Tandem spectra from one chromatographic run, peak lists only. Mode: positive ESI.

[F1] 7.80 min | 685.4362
      m/z INTENSITY
-------------------
  685.433       100
  552.333        17
  138.057        14
  254.007        11
  184.076        11
  497.275        10
  309.183         8
  495.267         8
  309.142         7
  469.229         7
  126.056         7
  605.584         6
  168.066         6
  285.204         6

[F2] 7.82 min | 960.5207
      m/z INTENSITY
-------------------
  237.122       100
  782.408        16
  743.393        16
  555.241        15
  300.296        15
  791.937        14
  683.308        13
  881.461        13
  780.768        12
  890.475        12
  120.080        11
  943.405        10
  733.088        10
  890.961        10

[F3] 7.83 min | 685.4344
      m/z INTENSITY
-------------------
  685.436       100
  184.075        12
  138.058        11
  376.252         8
  520.495         8
  666.470         8
  385.210         8
  608.393         7
  552.329         7
  502.258         6
  553.332         6
  664.463         6
  207.993         6
  391.287         6

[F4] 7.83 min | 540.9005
      m/z INTENSITY
-------------------
  522.518       100
  497.300        68
  302.303        26
  523.519        24
  389.246        24
  157.126        24
  284.298        22
   87.050        19
  256.263        18
  234.146        16
  312.182        16
  498.295        16
  266.287        15
  505.345        15

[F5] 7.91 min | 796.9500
      m/z INTENSITY
-------------------
  366.140       100
  184.072        35
  520.510        30
  608.558        29
  606.551        23
  367.148        21
  204.088        18
  207.999        17
  607.572        16
  670.574        15
  503.492        14
  731.282        14
  605.563        13
  168.079        13

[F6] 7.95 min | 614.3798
      m/z INTENSITY
-------------------
  264.266       100
  138.057        87
  520.508        57
  204.087        49
  168.067        48
  186.075        27
  521.512        24
  366.139        23
  502.498        20
  265.271        14
  282.276        13
  126.057        13
  144.065        12
  139.059        11

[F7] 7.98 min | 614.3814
      m/z INTENSITY
-------------------
  264.268       100
  138.057        80
  520.509        53
  168.066        51
  204.088        50
  502.496        30
  186.076        24
  521.511        24
  282.279        20
  265.272        18
  366.138        15
  126.057        14
  139.060        13
  522.519        10

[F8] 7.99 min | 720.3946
      m/z INTENSITY
-------------------
  720.391       100
  184.073        97
  660.392        22
  507.265        20
  661.376        13
  541.475        11
  369.192        10
  304.188        10
  548.237        10
  185.084        10
  184.143         9
  311.033         9
  213.202         9
  127.063         9

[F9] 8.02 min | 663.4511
      m/z INTENSITY
-------------------
  495.265       100
  551.326        73
  496.269        39
  439.198        31
  607.388        30
  184.075        30
  552.344        16
  608.390        13
  497.272         8
  138.056         7
  440.199         7
  383.136         7
  384.147         6
  363.164         5

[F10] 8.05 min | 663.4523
      m/z INTENSITY
-------------------
  495.263       100
  551.326        60
  496.266        49
  552.328        46
  184.073        35
  439.201        32
  607.390        23
  608.389        20
  496.312        12
  440.204        12
  383.136         9
  495.358         7
  441.215         7
  663.460         7

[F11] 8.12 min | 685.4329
      m/z INTENSITY
-------------------
  685.433       100
  553.336         4
  552.332         3
  609.386         3
  168.067         3
  665.453         3
  264.263         2
  113.062         2
  440.204         2
  125.023         2
  555.332         2
  495.268         2
  605.567         2
  496.272         2

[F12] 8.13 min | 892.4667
      m/z INTENSITY
-------------------
  892.465       100
  629.541        21
  630.560        20
  632.568        17
  631.565        17
  606.543        11
  399.238        10
  284.033         9
  504.800         9
  455.311         9
  832.425         8
  283.017         8
  455.529         8
  283.063         8

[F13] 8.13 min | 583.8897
      m/z INTENSITY
-------------------
  583.888       100
  389.246        80
  447.294        79
  117.096        63
  505.326        61
  331.201        48
  175.132        41
  157.104        34
  309.126        28
  147.032        28
  273.180        27
  429.276        26
  271.108        23
  291.146        23

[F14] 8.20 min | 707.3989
      m/z INTENSITY
-------------------
  184.074       100
  707.393        67
  185.079        20
  405.294        10
  705.552         9
  313.268         6
  344.201         6
  594.362         6
  382.267         6
  152.074         6
  356.201         6
  511.821         6
  444.154         6
  237.110         6

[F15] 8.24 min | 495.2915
      m/z INTENSITY
-------------------
  185.082       100
  173.130        83
  495.293        82
  184.073        72
  253.187        62
  221.112        55
  174.141        51
  255.219        51
  185.143        50
  287.243        50
  242.137        47
  239.148        46
  313.276        45
  175.132        44

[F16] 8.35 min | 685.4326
      m/z INTENSITY
-------------------
  353.264       100
  685.432        41
  354.266        18
  355.271         4
  184.075         1

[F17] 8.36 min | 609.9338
      m/z INTENSITY
-------------------
  117.093       100
  505.336        50
  389.255        47
  448.291        46
  233.185        39
  509.290        39
  447.289        38
  281.131        37
   99.084        34
  244.159        34
  268.174        33
  186.124        30
  100.086        30
  186.177        30

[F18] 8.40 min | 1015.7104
      m/z INTENSITY
-------------------
  685.432       100
  686.444        51
  520.372        16
  687.454        14
  351.215        12
  605.555        10
  508.343         8
  521.371         8
  351.145         8
  818.128         8
  351.176         8
  353.199         8
  353.160         7
  494.338         7

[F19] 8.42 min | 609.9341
      m/z INTENSITY
-------------------
  117.093       100
  233.175        70
  389.246        48
  407.302        46
  447.289        41
  313.196        40
  371.231        34
  509.271        31
  115.075        28
  499.304        27
  291.235        25
  505.333        24
  390.252        23
  108.090        22

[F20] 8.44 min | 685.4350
      m/z INTENSITY
-------------------
  685.434       100
  184.075        11
  609.390         3
  553.337         3
  665.453         2
  608.388         2
  496.267         2
  552.336         1
  497.272         1
  440.212         1
  664.466         1
  461.710         1
  666.469         1
  554.341         1

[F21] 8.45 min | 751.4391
      m/z INTENSITY
-------------------
  184.075       100
  751.438        25
  749.410        21
  709.520        20
  164.009        19
  589.547        12
  382.262        10
  748.428        10
  337.229         9
  128.121         9
  214.048         9
  320.194         8
  351.692         8
  607.556         8

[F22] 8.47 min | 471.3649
      m/z INTENSITY
-------------------
  165.090       100
  181.120        73
  325.234        16
  469.316        12
  166.095         9
  179.109         6
  182.130         5
  326.230         4
  153.061         4
  198.076         3
  401.336         3
  343.246         3
  451.350         3
  179.142         3

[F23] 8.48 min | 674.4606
      m/z INTENSITY
-------------------
  323.184       100
  267.121        88
  184.074        77
  415.173        38
  433.179        37
  527.298        30
  471.234        25
  489.245        18
  324.185        15
  379.249        14
  472.239        13
  434.183        12
  528.300        11
  268.121        10

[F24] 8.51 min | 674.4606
      m/z INTENSITY
-------------------
  184.074       100
  323.185        96
  267.121        72
  415.170        32
  527.297        29
  324.189        21
  433.186        15
  471.240        12
  489.239        12
  528.301        11
  268.129         9
  472.239         9
  219.176         8
  435.185         7

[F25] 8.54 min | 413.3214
      m/z INTENSITY
-------------------
  413.322       100
  123.084        14
  153.059        14
  156.170        10
  151.098         9
  282.137         8
  150.062         8
  172.064         8
  153.081         7
  223.095         7
  197.013         7
  241.048         7
  255.163         7
  411.481         7

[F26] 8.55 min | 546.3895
      m/z INTENSITY
-------------------
  119.088       100
  374.379        67
  392.389        24
  263.124        21
  155.012        18
  133.065        14
  375.378        14
  107.089        12
  546.386        11
  472.363        10
  167.073         8
  129.062         7
   83.052         6
  137.134         6

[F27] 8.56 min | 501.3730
      m/z INTENSITY
-------------------
  165.089       100
  499.299        53
  253.175        35
  181.117        33
  375.168        18
  199.098        15
  166.094        13
  255.229        13
  181.085        12
  487.295        10
  255.122         9
  499.446         8
  222.048         8
  349.180         7

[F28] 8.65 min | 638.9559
      m/z INTENSITY
-------------------
  447.296       100
  175.136        93
  389.256        92
  233.176        58
  117.094        58
  329.187        48
  637.299        47
  291.217        45
  505.345        38
  563.373        36
  157.121        34
   99.118        34
  503.314        33
  367.270        32

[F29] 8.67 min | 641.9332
      m/z INTENSITY
-------------------
  641.930       100
  389.249        35
  447.289        33
  175.132        25
  186.123        21
  331.209        18
  621.439        18
  429.276        17
  563.380        16
  639.276        16
  423.270        12
  505.339        11
  157.104        10
  332.212        10

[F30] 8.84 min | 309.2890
      m/z INTENSITY
-------------------
  309.288       100
   97.043        12
  112.067         7
  222.111         6
  141.102         6
  200.072         5
  239.211         5
  142.101         5
  279.191         5

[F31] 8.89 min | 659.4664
      m/z INTENSITY
-------------------
  607.386       100
  551.323        69
  233.178        26
  657.451        22
  495.253        20
  117.095        20
  175.136        20
  425.308        20
  657.359        19
  563.367        11
  487.359        10
  341.160        10
  339.139        10
  542.401         9

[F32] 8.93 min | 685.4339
      m/z INTENSITY
-------------------
  685.433       100
  184.074         7
  609.398         3
  496.267         3
  497.270         2
  553.333         2
  552.338         1
  665.453         1
  608.388         1
  441.218         1
  607.382         1

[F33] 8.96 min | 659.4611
      m/z INTENSITY
-------------------
  607.397       100
  551.330        64
  175.136        49
  495.255        24
  389.251        21
  390.254        14
  314.217        13
  349.284        12
  657.345        11
  117.095        11
  136.063        11
  161.125        11
  222.123         9
  143.068         9

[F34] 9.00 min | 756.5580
      m/z INTENSITY
-------------------
  184.074       100
  339.285        27
  337.272        13
  756.551        11
  146.983         7
  666.482         5
  263.235         5
  340.293         4
  365.330         4
  186.078         4
   87.048         3
  363.295         3
  699.493         3
  326.083         3

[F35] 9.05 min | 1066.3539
      m/z INTENSITY
-------------------
  703.573       100
  725.558        48
  184.076        45
  704.574        44
  726.559        34
  705.592        11
  727.555         8
  184.102         6
  752.524         5
  392.228         5
  731.527         5
  711.827         4
  236.098         3
  762.555         3

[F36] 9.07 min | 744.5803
      m/z INTENSITY
-------------------
  184.074       100
  605.545        52
  133.089        18
  682.461        15
  606.550        15
  728.567        14
  742.536        10
  177.117        10
  422.189        10
  727.549        10
  611.392        10
  163.007        10
  175.101         9
  284.127         9

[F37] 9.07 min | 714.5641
      m/z INTENSITY
-------------------
  184.074       100
  703.577        24
  666.481        14
  704.582        10
  667.485         7
  185.077         6
  542.490         5
  186.079         4
  712.535         4
  705.595         3
  573.480         3
  379.206         3
  515.585         3
  712.484         3

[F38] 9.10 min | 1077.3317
      m/z INTENSITY
-------------------
  725.552       100
  726.566        62
  727.556        11
 1073.835         6
 1074.377         6
  704.578         5
  728.567         5
  646.404         5
  782.627         5
 1074.840         5
  957.536         5
  411.201         5
 1077.329         4
 1075.585         4

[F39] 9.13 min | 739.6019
      m/z INTENSITY
-------------------
  381.296       100
  382.298        20
  341.302        17
  184.072        10
  521.261         9
  383.301         4
  560.394         4
  523.253         3
  597.491         3
  185.079         3
  342.303         3
  522.259         2
  370.240         2
  737.491         2

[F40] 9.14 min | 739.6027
      m/z INTENSITY
-------------------
  381.295       100
  382.298        20
  184.073        18
  341.303         9
  559.395         6
  185.075         4
  559.895         3
  560.905         3
  383.297         3
  560.405         2
  104.109         2
  390.762         2
  378.796         2
  162.958         2

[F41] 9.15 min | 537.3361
      m/z INTENSITY
-------------------
  537.337       100
  236.125        27
  423.197        13
  254.149        13
  213.075        12
  477.316        12
  293.172        11
  209.155        11
  535.336        11
  139.075        11
  425.212        10
  365.192        10
  185.081         8
  534.520         8

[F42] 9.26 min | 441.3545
      m/z INTENSITY
-------------------
  441.354       100
  109.067         5
  121.063         5
  165.169         4
  278.171         3
  328.197         3
  405.381         3
  154.086         3
  307.191         3
  197.115         3
  279.153         3
  281.146         3

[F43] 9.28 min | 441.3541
      m/z INTENSITY
-------------------
  441.352       100
  167.035        18
  328.191        12
  125.023         6
  332.329         5
  237.144         5
  329.194         5
  439.369         5
  220.942         4
  298.258         4
  353.672         4
  407.393         4
  242.210         4
  362.198         4

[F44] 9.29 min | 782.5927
      m/z INTENSITY
-------------------
  184.074       100
  185.075        18
  337.275         8
  363.285         6
  666.477         6
  641.584         6
  725.555         6
  780.546         6
  391.315         4
  338.281         4
  720.469         4
  118.098         4
  666.523         4
  361.271         4

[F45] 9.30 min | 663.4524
      m/z INTENSITY
-------------------
  184.074       100
  495.269        47
  551.331        21
  607.391        18
  496.259        15
  439.198        12
  552.329        10
  216.138         6
  383.135         5
  661.494         5
  521.356         5
  608.395         5
  551.996         4
  297.132         4

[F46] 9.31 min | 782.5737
      m/z INTENSITY
-------------------
  184.074       100
  782.570        13
  337.271        11
  780.555         8
  725.548         7
  185.076         5
  339.295         5
  726.562         5
  361.271         4
  447.345         4
  666.477         4
  446.333         4
  362.355         3
  595.467         3

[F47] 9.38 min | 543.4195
      m/z INTENSITY
-------------------
  543.423       100
  183.068        18
  258.134        13
  156.068        11
  371.266        11
  181.083        10
  482.386        10
  185.077         9
  240.120         9
  483.390         8
  174.079         8
  209.083         7
  212.134         7
  370.259         7

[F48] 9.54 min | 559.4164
      m/z INTENSITY
-------------------
  177.089       100
  193.120        50
  309.207        17
  281.174        10
  178.091         8
  153.100         6
  282.179         6
  413.283         6
  199.095         5
  441.320         5
  353.282         4
  193.081         4
  502.194         4
  442.321         4

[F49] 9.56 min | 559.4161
      m/z INTENSITY
-------------------
  177.087       100
  193.118        36
  281.168        30
  448.267        18
  178.086        18
  297.197        14
  237.141        14
  337.235        14
  223.137        13
  207.176        11
  109.068        11
  155.134        11
  181.088        10
  194.120        10

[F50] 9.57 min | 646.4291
      m/z INTENSITY
-------------------
  646.428       100
  280.153        22
  234.147        15
  534.308        13
  474.282        13
  586.411        11
  281.159        10
  362.154         7
  262.145         5
  181.079         5
  475.287         5
  588.424         5
  541.244         5
  584.386         4

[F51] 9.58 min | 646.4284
      m/z INTENSITY
-------------------
  646.427       100
  234.147        23
  586.401        20
  280.153        16
  534.303        13
  474.278        10
  587.408         8
  225.111         8
  235.150         7
  262.146         7
  216.104         5
  362.155         5
  535.303         5
  475.279         4

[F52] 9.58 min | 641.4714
      m/z INTENSITY
-------------------
  280.154       100
  234.149        39
  281.156        18
  262.143        16
  263.144         7
  298.164         6
  241.107         5
  176.143         5
  207.137         4
  234.188         4
  477.319         4
  586.404         4
  235.154         3
  639.425         3

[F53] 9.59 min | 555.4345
      m/z INTENSITY
-------------------
  236.128       100
  181.122        44
  208.133        23
  237.131        19
  254.138        12
  182.125         9
  150.126         4
  197.080         4
  177.089         3
  234.113         3
  238.135         3
  226.145         3
  163.115         3
  255.139         2

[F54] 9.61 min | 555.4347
      m/z INTENSITY
-------------------
  236.128       100
  181.122        51
  208.132        27
  237.129        16
  254.137         8
  206.120         7
  234.112         7
  209.139         5
  446.249         4
  182.126         4
  226.144         4
  163.114         3
  252.119         3
  197.079         3

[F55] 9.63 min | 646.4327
      m/z INTENSITY
-------------------
  644.408       100
  223.097        83
  586.403        52
  285.130        33
  280.160        27
  278.141        25
  587.405        23
  472.270        21
  474.276        20
  532.282        17
  296.142        17
  584.384        15
  262.144        14
  253.142        14

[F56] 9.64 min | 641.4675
      m/z INTENSITY
-------------------
  280.154       100
  298.163        49
  278.135        45
  281.137        37
  234.152        35
  477.317        31
  232.131        24
  235.133        19
  639.430        17
  252.157        16
  218.152        15
  262.146        14
  216.135        14
  261.132        13

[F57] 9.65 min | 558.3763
      m/z INTENSITY
-------------------
  254.136       100
  558.376        78
  446.248        70
  197.082        53
  190.121        52
  500.365        44
  236.128        41
  388.243        39
  334.126        35
  255.142        33
  208.134        32
  448.272        29
  135.083        27
  447.246        23

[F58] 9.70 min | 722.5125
      m/z INTENSITY
-------------------
  542.488       100
  666.480        91
  184.074        30
  543.496        23
  667.482        22
  146.984        20
  359.256        14
  361.213         9
   86.101         5
  364.256         4
  185.072         4
  147.008         3
  315.207         3
  288.195         3

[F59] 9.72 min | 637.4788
      m/z INTENSITY
-------------------
  335.196       100
  317.187        41
  381.272        31
  269.149        30
  311.160        30
  423.281        28
  363.261        24
  280.157        23
  353.207        21
  637.481        20
  477.314        20
  577.451        18
  336.197        18
  289.189        17

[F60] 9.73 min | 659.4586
      m/z INTENSITY
-------------------
  659.456       100
  353.212        20
  599.441        15
  184.071        12
  417.268         9
  577.458         8
  333.133         7
  252.125         7
  547.340         6
  465.332         6
  223.146         5
  487.313         5
  466.327         5
  325.125         4

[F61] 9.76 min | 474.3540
      m/z INTENSITY
-------------------
  361.191       100
  474.353        83
  305.130        82
  249.067        48
  362.229        26
  362.193        20
  306.133        16
  417.257         7
  183.066         5
  155.073         4
  137.097         4
   99.083         4
  173.033         4
  418.255         4

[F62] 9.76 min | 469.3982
      m/z INTENSITY
-------------------
  136.114       100
  228.122        79
  210.113        76
  182.119        48
  361.192        43
  155.109        39
  164.110        34
  150.093        28
  168.102        26
  192.103        24
  211.117        20
  200.128        17
  183.124        16
  229.125        16

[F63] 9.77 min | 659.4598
      m/z INTENSITY
-------------------
  659.465       100
  599.440        35
  577.452        28
  465.333        17
  600.439        13
  417.277        12
  547.356        12
  353.204        10
  267.124         7
  337.199         7
  101.100         7
  354.210         7
  237.124         7
  223.109         6

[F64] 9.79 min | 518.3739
      m/z INTENSITY
-------------------
  361.191       100
  417.255        30
  305.129        29
  362.197        15
  473.317        11
  245.001         9
  431.272         8
  130.101         8
  149.025         8
   99.084         7
  131.091         7
  211.145         7
  183.148         7
  460.280         7

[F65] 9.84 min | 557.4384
      m/z INTENSITY
-------------------
  557.441       100
  234.111        16
  555.453        10
  209.123        10
  146.106        10
   97.066         7
  272.141         7
  555.414         6
  448.260         6
  211.078         6
  313.200         6
  196.082         6
  411.198         6
  541.464         6

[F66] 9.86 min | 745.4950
      m/z INTENSITY
-------------------
  184.074       100
  745.499        77
  685.483        45
  605.549        35
  686.477        28
  606.551        21
  664.490        15
  241.072        15
  361.270        14
   95.090        14
  359.252        13
  491.340        13
  379.230        11
  282.141        10

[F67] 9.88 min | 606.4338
      m/z INTENSITY
-------------------
  276.159       100
  606.434        59
  434.287        58
  336.182        50
  322.163        49
  258.146        40
  217.123        30
  277.162        21
  364.170        21
  435.288        18
  235.133        17
  365.171        14
  189.125        13
  294.166        12

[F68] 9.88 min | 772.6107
      m/z INTENSITY
-------------------
  184.073       100
  177.115        16
  772.616        14
  755.575        12
  185.078         9
  769.499         9
  770.593         8
   85.107         7
  341.201         6
  727.466         6
  381.000         6
  178.109         6
  119.083         6
  133.087         6

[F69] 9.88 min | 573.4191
      m/z INTENSITY
-------------------
  573.416       100
  177.089        62
  195.065        24
  461.293        23
  177.053        15
  241.068        15
  193.115        10
  331.234        10
  239.055         9
  297.132         9
  211.062         9
  247.102         9
  309.204         9
  195.106         9

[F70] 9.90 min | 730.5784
      m/z INTENSITY
-------------------
  339.287       100
  184.074        78
  133.088        17
  392.290        16
  340.292        16
  591.574        12
  727.557        11
  668.484        10
  308.297         9
  667.474         8
  711.556         8
  543.492         7
  544.492         7
  727.477         7

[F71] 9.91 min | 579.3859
      m/z INTENSITY
-------------------
  579.380       100
  577.370        18
  468.260        17
  467.257        12
  523.323        10
  368.348         7
  253.101         7
  137.060         6
  127.033         6
  139.117         6
   84.083         6
  421.315         5
  517.330         5
  102.093         5

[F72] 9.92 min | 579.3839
      m/z INTENSITY
-------------------
  579.384       100
  577.362        27
  368.356        17
  465.246        12
  467.259        10
  137.136        10
  162.114         8
  311.295         7
  102.097         7
  577.426         7
  475.379         7
  341.271         7
  198.093         7
  432.355         7

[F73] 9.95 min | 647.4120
      m/z INTENSITY
-------------------
  645.491       100
  647.410        50
  235.131        13
  587.391        10
  263.120         9
  255.124         8
  281.136         8
  109.083         8
  535.291         7
  475.263         7
  134.103         6
  390.318         6
  339.153         6
  184.135         5

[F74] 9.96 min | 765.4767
      m/z INTENSITY
-------------------
  184.076       100
  765.473        48
  283.116        33
  623.503        13
  624.498        12
  233.164        11
  265.110        11
  164.025        10
  579.515         9
  272.162         9
  626.514         8
  125.096         8
  361.267         8
  763.491         8

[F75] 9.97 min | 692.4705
      m/z INTENSITY
-------------------
  692.468       100
  184.074        39
  632.442        38
  633.449        24
  520.320        14
  610.468        12
  690.509        12
  634.448         9
  552.534         7
  689.527         7
   98.064         6
  169.088         6
  419.247         6
  387.220         6

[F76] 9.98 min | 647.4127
      m/z INTENSITY
-------------------
  645.486       100
  647.413        37
  235.136        11
   90.070         7
  263.125         7
  515.308         5
  219.146         4
  475.259         4
  282.142         4
  175.123         4
  483.262         4
  251.088         4
  536.272         4
  587.392         4

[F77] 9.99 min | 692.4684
      m/z INTENSITY
-------------------
  692.468       100
  184.075        48
  632.447        40
  580.340        30
  633.441        15
  247.157        12
  498.337        11
  277.176        10
  185.077        10
  109.069         9
  209.079         9
  211.059         9
  311.175         9
  313.173         9

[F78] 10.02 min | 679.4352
      m/z INTENSITY
-------------------
  679.436       100
  184.073        59
  677.430        26
  239.093        22
  185.077        20
  577.458        18
  551.321        15
  212.093        12
  281.102        11
  607.400        11
  495.261        11
  257.096        10
  463.286         9
  195.103         8

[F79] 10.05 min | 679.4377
      m/z INTENSITY
-------------------
  184.074       100
  679.437        68
  239.098        19
  677.422        18
  607.393        15
  619.413        15
  257.101        15
  676.461        10
  222.083         9
  313.163         9
  663.456         8
  675.453         8
  193.085         8
  439.208         8

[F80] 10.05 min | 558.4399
      m/z INTENSITY
-------------------
  558.440       100
  169.046         8
  236.022         7
  501.210         7
  147.081         7
  195.073         7
  336.189         7
  363.281         7
  286.150         6
  169.087         6
  368.983         6
  175.117         6
  136.058         6
  362.243         6

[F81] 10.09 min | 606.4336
      m/z INTENSITY
-------------------
  322.163       100
  434.290        39
  276.159        26
  304.155        24
  323.167        21
  546.408         9
  217.124         7
  258.145         7
  277.163         7
  606.433         5
  388.282         5
  435.295         5
  305.152         4
  262.146         4

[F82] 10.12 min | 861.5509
      m/z INTENSITY
-------------------
  471.235       100
  415.174        96
  527.304        57
  581.231        46
  528.310        29
  564.238        20
  731.414        19
  527.360        16
  416.177        15
  563.229        12
  275.166        12
  675.353        11
  637.306        11
  732.421        11

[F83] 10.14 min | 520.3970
      m/z INTENSITY
-------------------
  250.142       100
  520.399        28
  278.135        19
  251.146        18
  191.106        17
  232.132        14
  296.148        13
  208.137         8
  408.270         8
  209.119         7
  149.096         7
  174.104         5
  164.111         5
  190.129         4

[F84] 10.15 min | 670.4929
      m/z INTENSITY
-------------------
  294.131       100
  184.071        26
  248.130        18
  266.138        17
  295.140        15
  335.216        13
  391.279        12
  312.146        12
  202.122        12
  210.079        12
  239.088        11
  220.134        10
  182.080         8
  611.470         7

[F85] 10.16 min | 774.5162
      m/z INTENSITY
-------------------
  774.509       100
  184.073        25
  772.487        13
  334.163        11
  361.270        10
  714.489         7
  409.236         7
  362.275         7
  297.134         6
  391.211         5
  332.154         5
  286.143         5
  335.167         5
  408.236         5

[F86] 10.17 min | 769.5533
      m/z INTENSITY
-------------------
  334.162       100
  184.073        56
  352.174        54
  408.234        53
  316.147        29
  335.168        25
  767.498        23
  146.984        21
  353.187        21
  353.167        20
  766.536        14
  270.149        12
  295.119        11
  272.166        11

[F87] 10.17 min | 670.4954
      m/z INTENSITY
-------------------
  294.132       100
  184.073        55
  250.145        29
  266.134        22
  248.128        19
  480.336        13
  396.272        12
  295.133        10
  368.211        10
  610.464        10
  468.457         9
   87.048         8
  228.093         8
  276.127         8

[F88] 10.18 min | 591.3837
      m/z INTENSITY
-------------------
  591.383       100
  213.078        45
  177.090        37
  479.257        24
  531.364        19
  178.093        19
  149.061        19
  533.376        18
  211.060        17
  193.118        15
  419.240        15
  195.065        13
  534.381        11
  214.077        11

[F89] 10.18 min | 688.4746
      m/z INTENSITY
-------------------
  688.473       100
  184.075        16
  251.087        14
  686.453        13
  576.348         8
  269.103         6
  577.354         6
  628.469         4
  685.432         4
  517.327         4
  113.067         4
  161.135         4
  270.108         4
  252.092         4

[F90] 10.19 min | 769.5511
      m/z INTENSITY
-------------------
  334.161       100
  352.173        87
  184.075        54
  408.237        41
  288.159        33
  332.143        30
  409.238        27
  353.178        23
  769.543        22
  727.474        21
  390.227        19
  335.167        19
  306.170        17
  304.159        15

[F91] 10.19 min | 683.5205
      m/z INTENSITY
-------------------
  308.147       100
  290.136        28
  306.134        21
  288.125        20
  309.149        13
  310.153        13
  364.213        12
  234.146        11
  251.094        10
  278.139        10
  262.146         9
  380.221         9
  281.159         8
  365.208         7

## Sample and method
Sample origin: Homo sapiens
Mass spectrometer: maXis
Material: sputum
Extract: ethyl acetate and methanol
Method: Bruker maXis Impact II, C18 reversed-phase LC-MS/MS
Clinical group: cystic fibrosis
Study: Longitudinal CF Sputum Samples
MassIVE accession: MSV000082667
